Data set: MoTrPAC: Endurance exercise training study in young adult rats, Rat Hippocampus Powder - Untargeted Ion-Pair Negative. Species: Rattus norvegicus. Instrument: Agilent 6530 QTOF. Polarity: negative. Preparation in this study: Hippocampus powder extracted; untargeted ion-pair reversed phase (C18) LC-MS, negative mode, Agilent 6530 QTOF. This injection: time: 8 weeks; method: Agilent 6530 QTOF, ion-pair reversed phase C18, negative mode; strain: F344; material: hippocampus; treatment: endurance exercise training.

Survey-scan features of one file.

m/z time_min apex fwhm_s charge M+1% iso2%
1115.018 17.23 1.5e3 10 2 129 -
856.560 17.23 1.4e3 9 - - -
63.993 17.23 1.4e3 12 - - -
410.161 17.23 1.3e3 4 - - -
796.508 17.23 1.2e3 13 - - -
882.518 17.23 1.2e3 17 1 80 -
495.303 17.23 1.2e3 27 - - -
957.622 17.24 1.7e3 8 - - -
836.518 17.24 1.4e3 14 - - -
409.312 17.26 4.0e3 8 - - -
410.315 17.26 1.8e3 6 - - -
1062.020 17.28 3.0e3 3 - - -
904.528 17.28 1.5e3 10 - - -
143.992 17.29 2.7e3 16 - - -
1076.533 17.29 2.5e3 20 - - -
734.617 17.29 1.7e3 29 - - -
1077.031 17.29 1.3e3 11 - - -
920.564 17.29 1.3e3 22 - - -
913.521 17.29 1.3e3 10 - - -
472.347 17.31 3.7e3 9 1 40 -
860.566 17.31 1.5e3 12 - - -
377.191 17.31 1.2e3 21 - - -
835.586 17.31 1.1e3 10 - - -
815.558 17.31 1.1e3 18 - - -
818.589 17.33 3.0e3 47 - - -
743.641 17.33 1.5e3 10 - - -
833.559 17.33 1.1e3 15 - - -
863.487 17.36 3.1e3 9 1 72 -
812.514 17.36 1.4e3 7 - - -
863.621 17.38 1.3e3 5 - - -
427.322 17.39 3.5e3 9 1 29 -
834.585 17.39 1.4e3 38 - - -
808.479 17.39 1.2e3 9 - - -
836.622 17.39 1.2e3 15 - - -
932.520 17.41 2.4e3 13 - - -
930.567 17.43 1.2e3 13 - - -
881.517 17.46 1.2e3 18 - - -
